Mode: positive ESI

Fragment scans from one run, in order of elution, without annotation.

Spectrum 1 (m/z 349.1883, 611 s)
(142.9616,174)
(174.1274,158)
(179.1476,93)
(226.9483,180)
(278.1800,148)
(292.1598,110)
(298.9409,19)
(322.1398,122)
(347.1913,97)
(349.1856,999)

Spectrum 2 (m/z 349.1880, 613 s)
(107.9705,214)
(123.0837,304)
(171.0397,173)
(195.0750,267)
(215.0382,164)
(240.0511,152)
(278.1999,206)
(349.1930,999)

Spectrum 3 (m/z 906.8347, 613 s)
(158.9654,252)
(167.1038,256)
(184.0743,248)
(226.9546,418)
(227.9538,248)
(270.9875,219)
(362.9276,999)
(430.9211,585)
(431.9176,227)
(498.9058,447)
(500.9556,252)
(566.8994,471)
(587.8889,211)
(634.8812,215)
(636.8822,215)
(748.7943,300)
(749.7095,219)
(765.6725,280)

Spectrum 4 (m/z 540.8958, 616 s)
(129.9898,214)
(135.0026,284)
(156.1349,181)
(158.9659,415)
(169.0932,142)
(181.0813,148)
(197.1318,175)
(200.9544,999)
(222.1469,234)
(226.9536,168)
(227.9658,171)
(270.9482,152)
(270.9792,155)
(330.8891,297)
(336.9186,211)
(343.1463,142)
(390.8549,155)
(391.2445,162)

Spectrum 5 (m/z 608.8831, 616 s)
(135.0007,128)
(158.9676,116)
(200.9562,999)
(202.9612,94)
(202.9962,138)
(203.0321,112)
(222.1825,102)
(226.9526,332)
(227.9628,94)
(249.0576,110)
(266.0047,148)
(266.9664,102)
(268.9569,94)
(270.3098,96)
(310.9231,118)
(336.9353,202)
(362.8725,122)
(404.9193,110)

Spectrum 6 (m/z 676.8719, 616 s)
(106.9513,224)
(135.0040,220)
(158.9686,409)
(194.0867,276)
(200.9553,999)
(226.9569,827)
(265.9679,655)
(266.9696,224)
(281.1620,258)
(335.1929,224)
(336.9308,740)
(340.9195,289)
(402.2526,220)
(438.4947,245)
(460.8091,271)
(572.8585,258)
(641.4155,280)
(642.9184,245)

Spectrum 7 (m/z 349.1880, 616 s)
(150.1333,227)
(349.1903,999)

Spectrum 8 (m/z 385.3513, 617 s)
(97.0667,225)
(105.0679,84)
(109.0668,999)
(109.1002,141)
(110.0700,111)
(119.0872,196)
(123.0809,182)
(133.1030,166)
(147.1145,120)
(150.1360,84)
(159.1168,156)
(171.1178,83)
(203.1581,79)
(213.1658,86)
(255.2167,83)
(259.2545,95)
(300.2775,88)
(385.3501,116)

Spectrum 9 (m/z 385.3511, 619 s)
(97.0645,999)
(109.0670,899)
(110.0722,566)
(119.0915,315)
(120.0883,283)
(135.1173,269)
(137.1025,269)
(147.1140,351)
(149.1314,324)
(157.1012,274)
(173.1328,442)
(187.1516,297)
(199.1516,292)
(213.1658,297)
(214.1665,410)
(255.2167,324)
(325.2944,283)
(385.3521,547)

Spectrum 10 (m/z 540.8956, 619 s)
(129.0564,198)
(129.9904,212)
(132.9882,201)
(157.0838,194)
(158.9702,212)
(200.9537,999)
(226.9539,238)
(230.9352,223)
(246.9077,198)
(265.9601,249)
(269.0777,245)
(330.8891,190)
(336.9221,190)
(387.0633,205)
(398.8685,194)
(514.8549,212)
(538.6015,212)
(539.2690,183)

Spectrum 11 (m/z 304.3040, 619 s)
(91.0559,999)
(92.0585,974)
(148.1113,724)
(212.2392,549)
(214.2480,612)
(264.1610,250)
(302.1530,387)
(304.3032,587)

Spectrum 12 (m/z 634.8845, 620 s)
(158.9667,125)
(200.9531,47)
(201.0265,48)
(226.9540,999)
(227.9581,104)
(228.9665,49)
(230.9896,49)
(249.1561,118)
(294.9385,48)
(296.9862,47)
(360.0498,44)
(362.9232,114)
(403.2870,47)
(430.9129,44)
(436.8792,53)
(447.1133,42)
(484.2552,44)
(501.9227,50)
